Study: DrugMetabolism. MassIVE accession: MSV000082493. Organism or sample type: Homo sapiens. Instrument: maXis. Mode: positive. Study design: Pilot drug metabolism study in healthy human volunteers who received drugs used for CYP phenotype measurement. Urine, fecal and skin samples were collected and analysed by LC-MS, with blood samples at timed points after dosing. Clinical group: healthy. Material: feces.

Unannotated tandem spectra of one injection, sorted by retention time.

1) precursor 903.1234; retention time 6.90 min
(157.100 | 93),(206.134 | 35),(215.168 | 37),(216.148 | 43),(223.058 | 47),(244.149 | 43),(302.712 | 50),(355.283 | 38),(360.947 | 40),(447.287 | 37),(461.191 | 33),(577.020 | 34),(621.409 | 34),(680.469 | 36),(737.499 | 45),(781.127 | 33),(795.533 | 40),(817.911 | 31),(828.522 | 41),(835.114 | 36),(853.564 | 42),(891.634 | 43),(892.105 | 36),(899.601 | 45),(900.145 | 135),(900.644 | 147),(901.153 | 36),(903.123 | 1000)

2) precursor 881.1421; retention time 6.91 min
(87.040 | 137),(99.074 | 264),(101.093 | 470),(108.083 | 258),(115.073 | 470),(117.088 | 793),(137.102 | 155),(157.120 | 200),(159.138 | 143),(166.125 | 284),(175.133 | 706),(195.146 | 141),(204.152 | 327),(215.163 | 125),(217.104 | 209),(224.170 | 117),(233.177 | 1000),(234.179 | 251),(262.193 | 403),(291.215 | 579),(291.721 | 346),(320.237 | 119),(349.262 | 280),(358.760 | 139),(407.304 | 203),(425.310 | 376),(541.401 | 198),(599.441 | 153)

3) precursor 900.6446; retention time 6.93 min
(81.028 | 168),(107.967 | 150),(115.071 | 168),(175.132 | 419),(186.124 | 383),(191.894 | 168),(215.162 | 383),(221.149 | 216),(223.135 | 198),(244.174 | 174),(273.185 | 174),(291.721 | 198),(302.210 | 347),(310.185 | 180),(313.202 | 168),(331.212 | 180),(395.792 | 180),(398.282 | 150),(447.285 | 371),(534.399 | 162),(572.378 | 180),(679.464 | 198),(700.078 | 150),(777.524 | 150),(881.114 | 246),(897.677 | 174),(898.171 | 246),(900.653 | 1000)

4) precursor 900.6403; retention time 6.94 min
(87.037 | 454),(101.087 | 202),(157.099 | 260),(186.122 | 479),(195.149 | 227),(204.160 | 227),(217.089 | 202),(233.180 | 210),(264.184 | 302),(269.215 | 244),(273.189 | 244),(291.220 | 235),(332.240 | 269),(332.793 | 210),(369.264 | 218),(447.301 | 286),(505.864 | 403),(563.378 | 294),(563.887 | 210),(621.418 | 353),(737.508 | 260),(754.045 | 227),(793.990 | 210),(794.439 | 235),(842.801 | 269),(853.580 | 218),(898.677 | 269),(900.639 | 1000)

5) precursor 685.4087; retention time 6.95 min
(158.983 | 46),(209.014 | 50),(233.175 | 46),(236.154 | 46),(253.128 | 52),(284.765 | 45),(300.291 | 46),(317.164 | 55),(337.108 | 53),(366.138 | 73),(401.137 | 48),(402.140 | 46),(415.317 | 57),(457.222 | 64),(457.252 | 46),(458.192 | 62),(513.256 | 235),(514.260 | 119),(554.365 | 50),(563.114 | 59),(569.207 | 70),(569.322 | 476),(570.320 | 86),(625.380 | 1000),(626.386 | 579),(627.380 | 73),(647.385 | 75),(683.440 | 59)

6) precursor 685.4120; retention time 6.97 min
(175.136 | 80),(184.116 | 74),(279.967 | 116),(295.155 | 90),(324.110 | 68),(337.109 | 106),(401.118 | 80),(414.298 | 138),(432.778 | 68),(439.128 | 93),(457.183 | 129),(462.181 | 96),(487.091 | 68),(513.255 | 257),(514.261 | 80),(569.124 | 68),(569.318 | 351),(570.328 | 232),(571.333 | 113),(607.329 | 84),(608.028 | 71),(608.387 | 80),(625.383 | 1000),(626.384 | 357),(659.105 | 68),(666.523 | 64),(683.566 | 71),(683.622 | 68)

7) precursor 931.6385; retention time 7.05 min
(117.090 | 70),(139.044 | 58),(175.129 | 72),(196.006 | 58),(215.137 | 107),(233.175 | 113),(331.228 | 96),(367.249 | 64),(385.243 | 64),(407.304 | 87),(418.735 | 78),(551.202 | 67),(583.275 | 81),(617.208 | 72),(727.018 | 72),(735.511 | 58),(744.082 | 64),(806.924 | 70),(883.070 | 75),(904.988 | 64),(906.808 | 64),(912.620 | 84),(926.008 | 67),(927.685 | 67),(928.640 | 90),(929.161 | 142),(929.654 | 125),(931.643 | 1000)

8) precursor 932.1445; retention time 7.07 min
(115.071 | 52),(157.983 | 56),(193.049 | 48),(306.095 | 54),(331.725 | 52),(338.109 | 73),(345.036 | 67),(371.260 | 52),(425.220 | 56),(493.311 | 46),(505.349 | 46),(563.379 | 50),(607.409 | 46),(621.419 | 56),(679.462 | 50),(704.765 | 56),(775.718 | 62),(782.948 | 50),(853.586 | 69),(886.987 | 54),(911.626 | 52),(921.191 | 62),(929.172 | 148),(929.671 | 94),(930.174 | 127),(930.228 | 54),(930.644 | 175),(932.149 | 1000)

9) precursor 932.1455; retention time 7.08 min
(115.072 | 45),(117.082 | 54),(147.060 | 49),(175.131 | 58),(179.070 | 56),(224.152 | 70),(244.160 | 58),(359.162 | 58),(389.256 | 64),(476.321 | 49),(487.311 | 49),(505.331 | 66),(621.417 | 62),(644.471 | 49),(658.070 | 45),(679.457 | 58),(735.478 | 49),(763.030 | 47),(793.522 | 51),(798.563 | 47),(831.049 | 62),(866.891 | 49),(928.660 | 47),(929.154 | 160),(929.689 | 171),(930.166 | 115),(930.644 | 64),(932.146 | 1000)

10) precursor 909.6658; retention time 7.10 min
(97.061 | 149),(99.074 | 195),(101.092 | 265),(115.075 | 224),(117.090 | 338),(137.105 | 216),(157.119 | 545),(174.114 | 128),(175.130 | 1000),(195.149 | 309),(204.149 | 297),(217.184 | 233),(231.158 | 160),(233.176 | 755),(262.195 | 464),(291.215 | 540),(300.224 | 146),(320.239 | 344),(329.239 | 155),(349.259 | 213),(367.278 | 125),(378.280 | 184),(407.303 | 224),(425.305 | 289),(464.323 | 134),(542.400 | 149),(561.428 | 152),(599.435 | 131)

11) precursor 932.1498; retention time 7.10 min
(124.067 | 25),(159.136 | 31),(186.117 | 31),(207.021 | 28),(215.145 | 32),(219.170 | 25),(291.250 | 26),(309.248 | 39),(329.188 | 24),(331.196 | 38),(331.231 | 42),(372.105 | 24),(389.769 | 29),(409.137 | 29),(478.276 | 29),(505.335 | 25),(563.367 | 46),(584.508 | 32),(617.212 | 25),(621.419 | 55),(713.110 | 26),(796.558 | 35),(909.019 | 38),(912.072 | 29),(929.190 | 45),(929.674 | 53),(930.156 | 151),(932.144 | 1000)

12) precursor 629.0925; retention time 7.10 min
(117.089 | 192),(118.093 | 65),(137.106 | 75),(175.143 | 85),(183.078 | 72),(193.774 | 80),(203.092 | 65),(233.173 | 72),(243.082 | 80),(251.063 | 142),(267.180 | 97),(285.133 | 72),(290.165 | 70),(291.222 | 67),(309.894 | 72),(328.181 | 132),(348.200 | 125),(349.254 | 67),(352.066 | 72),(389.227 | 65),(390.259 | 85),(409.262 | 120),(413.156 | 65),(415.731 | 85),(590.204 | 85),(600.902 | 85),(627.413 | 87),(629.093 | 1000)

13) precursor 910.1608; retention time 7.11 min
(81.063 | 135),(87.039 | 103),(88.042 | 126),(99.078 | 152),(101.093 | 400),(108.082 | 197),(115.074 | 297),(117.089 | 1000),(137.104 | 210),(157.121 | 264),(159.132 | 116),(175.127 | 661),(204.159 | 165),(215.166 | 139),(224.169 | 168),(233.172 | 522),(251.185 | 116),(262.192 | 242),(289.210 | 194),(290.155 | 113),(291.217 | 319),(291.719 | 145),(320.240 | 213),(355.063 | 119),(407.310 | 110),(425.306 | 103),(599.432 | 113),(639.471 | 129)

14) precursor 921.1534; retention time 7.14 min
(99.077 | 292),(101.094 | 194),(117.090 | 427),(157.120 | 376),(175.131 | 371),(186.127 | 567),(233.169 | 458),(235.158 | 247),(244.165 | 1000),(273.187 | 345),(302.208 | 753),(302.712 | 278),(322.223 | 160),(331.227 | 348),(389.264 | 216),(447.303 | 295),(476.334 | 289),(505.334 | 559),(534.377 | 194),(563.389 | 379),(621.421 | 326),(677.439 | 183),(679.469 | 374),(737.496 | 345),(853.585 | 219),(854.587 | 216),(911.633 | 191),(921.163 | 208)

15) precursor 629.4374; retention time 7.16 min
(108.081 | 148),(117.087 | 265),(137.103 | 206),(155.101 | 206),(159.135 | 138),(161.011 | 169),(168.081 | 169),(175.130 | 148),(194.118 | 212),(206.132 | 159),(233.130 | 154),(262.135 | 148),(272.156 | 164),(320.678 | 212),(322.694 | 143),(365.133 | 201),(389.779 | 159),(398.244 | 175),(417.727 | 190),(429.275 | 196),(430.278 | 138),(438.289 | 212),(480.673 | 180),(532.471 | 143),(556.863 | 138),(580.031 | 143),(626.375 | 159),(629.431 | 1000)

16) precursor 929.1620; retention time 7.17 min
(101.098 | 246),(117.086 | 447),(175.136 | 272),(177.110 | 228),(206.136 | 184),(215.154 | 333),(223.204 | 246),(235.157 | 228),(244.171 | 246),(262.204 | 228),(360.751 | 228),(387.240 | 184),(411.053 | 175),(413.173 | 193),(417.277 | 237),(459.722 | 272),(505.331 | 272),(534.356 | 211),(643.041 | 219),(679.428 | 193),(691.012 | 175),(716.057 | 202),(737.509 | 368),(764.045 | 298),(805.025 | 175),(884.953 | 219),(924.725 | 281),(929.162 | 1000)

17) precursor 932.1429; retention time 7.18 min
(157.096 | 30),(158.124 | 31),(186.109 | 44),(206.974 | 25),(291.214 | 39),(331.223 | 27),(337.112 | 26),(350.964 | 32),(385.176 | 31),(389.257 | 32),(447.318 | 73),(449.703 | 31),(463.409 | 29),(563.365 | 55),(679.457 | 39),(706.539 | 49),(750.446 | 27),(795.539 | 27),(795.579 | 30),(823.293 | 26),(836.569 | 29),(854.578 | 26),(928.666 | 49),(929.120 | 32),(929.172 | 49),(929.668 | 122),(930.167 | 94),(932.143 | 1000)

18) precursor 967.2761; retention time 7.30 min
(223.063 | 115),(225.043 | 99),(239.094 | 237),(281.049 | 112),(285.008 | 136),(297.095 | 164),(299.062 | 422),(300.066 | 96),(341.014 | 112),(355.071 | 914),(356.065 | 382),(357.071 | 181),(358.069 | 122),(359.029 | 307),(371.103 | 1000),(372.100 | 470),(373.087 | 180),(373.105 | 191),(429.089 | 919),(430.091 | 361),(431.085 | 306),(445.123 | 437),(446.120 | 208),(447.120 | 148),(503.106 | 177),(519.139 | 161),(891.218 | 105),(951.255 | 112)

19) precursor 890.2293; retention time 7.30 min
(149.047 | 104),(225.041 | 155),(239.094 | 407),(241.094 | 102),(281.052 | 133),(281.168 | 124),(285.005 | 110),(295.098 | 169),(299.064 | 223),(300.058 | 243),(313.206 | 99),(341.010 | 96),(355.072 | 1000),(356.068 | 342),(357.070 | 215),(359.026 | 446),(361.040 | 119),(369.121 | 110),(415.034 | 158),(429.089 | 636),(430.091 | 749),(431.086 | 124),(489.060 | 138),(503.105 | 192),(504.165 | 127),(505.108 | 136),(534.966 | 124),(841.028 | 99)

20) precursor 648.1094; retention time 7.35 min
(79.058 | 171),(81.067 | 217),(87.038 | 217),(99.074 | 230),(109.082 | 217),(115.069 | 237),(137.117 | 335),(157.119 | 316),(175.074 | 197),(175.133 | 322),(193.769 | 283),(195.076 | 217),(219.978 | 191),(232.801 | 335),(233.075 | 224),(256.148 | 178),(267.844 | 230),(268.976 | 224),(290.144 | 178),(325.132 | 197),(337.103 | 927),(338.109 | 257),(372.784 | 204),(479.248 | 191),(481.211 | 204),(581.340 | 210),(644.550 | 217),(648.100 | 1000)

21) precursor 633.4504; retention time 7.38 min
(101.091 | 184),(108.083 | 1000),(117.088 | 154),(157.110 | 208),(166.126 | 190),(173.087 | 120),(175.129 | 398),(176.131 | 120),(186.125 | 385),(195.802 | 178),(204.151 | 151),(215.155 | 235),(233.175 | 175),(234.181 | 169),(244.163 | 184),(254.181 | 217),(272.183 | 142),(291.709 | 114),(298.902 | 126),(302.206 | 123),(311.211 | 117),(317.879 | 111),(331.220 | 199),(367.259 | 142),(370.762 | 114),(389.252 | 202),(447.296 | 265),(563.371 | 135)

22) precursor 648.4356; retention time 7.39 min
(108.083 | 52),(117.091 | 92),(161.078 | 47),(166.128 | 104),(174.070 | 50),(209.002 | 41),(213.998 | 41),(215.155 | 50),(231.164 | 45),(233.170 | 45),(247.834 | 178),(253.191 | 60),(259.948 | 43),(264.165 | 54),(267.183 | 138),(283.078 | 54),(291.216 | 64),(306.205 | 57),(337.104 | 484),(338.108 | 76),(364.253 | 50),(366.146 | 52),(369.173 | 69),(381.371 | 47),(429.787 | 41),(531.336 | 45),(603.422 | 43),(648.441 | 1000)

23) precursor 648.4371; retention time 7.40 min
(108.085 | 81),(117.088 | 56),(134.067 | 54),(145.059 | 69),(155.079 | 88),(159.130 | 48),(166.125 | 115),(188.999 | 50),(193.146 | 58),(215.152 | 81),(233.175 | 81),(252.149 | 69),(262.131 | 100),(337.105 | 494),(338.117 | 150),(358.781 | 52),(365.145 | 50),(409.283 | 73),(438.291 | 58),(495.345 | 65),(496.322 | 56),(587.564 | 58),(591.935 | 56),(633.197 | 60),(640.780 | 60),(641.748 | 104),(646.612 | 58),(648.440 | 1000)

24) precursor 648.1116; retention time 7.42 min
(86.068 | 87),(99.076 | 158),(108.081 | 218),(117.088 | 101),(157.119 | 95),(175.073 | 84),(175.130 | 209),(186.128 | 90),(203.092 | 90),(207.014 | 81),(208.041 | 95),(215.149 | 81),(242.079 | 87),(247.051 | 101),(328.683 | 128),(337.098 | 230),(338.110 | 140),(380.742 | 78),(387.176 | 84),(473.787 | 87),(474.333 | 84),(518.364 | 78),(524.425 | 104),(525.360 | 197),(588.558 | 137),(603.763 | 104),(641.115 | 78),(648.106 | 1000)

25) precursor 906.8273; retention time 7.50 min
(158.961 | 187),(176.972 | 56),(226.950 | 1000),(230.986 | 62),(243.943 | 53),(294.936 | 76),(336.983 | 76),(362.921 | 238),(374.816 | 71),(425.883 | 98),(430.913 | 187),(432.920 | 53),(456.843 | 42),(484.850 | 45),(498.917 | 111),(566.787 | 56),(583.776 | 45),(590.462 | 42),(634.879 | 234),(691.738 | 42),(702.876 | 196),(760.775 | 58),(770.865 | 49),(771.860 | 78),(772.854 | 58),(821.838 | 49),(841.042 | 45),(883.711 | 42)

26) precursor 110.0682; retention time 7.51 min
(78.996 | 105),(88.005 | 64),(93.938 | 48),(97.002 | 28),(98.012 | 60),(101.008 | 59),(106.009 | 62),(108.008 | 40),(110.068 | 1000)

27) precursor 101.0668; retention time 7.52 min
(83.926 | 65),(92.939 | 55),(98.003 | 227),(101.067 | 1000)

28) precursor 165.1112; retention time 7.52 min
(82.055 | 61),(83.056 | 58),(97.069 | 58),(107.056 | 50),(123.081 | 165),(147.069 | 77),(148.084 | 182),(149.082 | 105),(152.960 | 72),(165.113 | 1000)

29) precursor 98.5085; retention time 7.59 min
(75.940 | 46),(77.994 | 206),(86.002 | 83),(86.999 | 1000),(90.951 | 62),(92.998 | 67),(94.991 | 33),(96.006 | 428),(97.007 | 46)
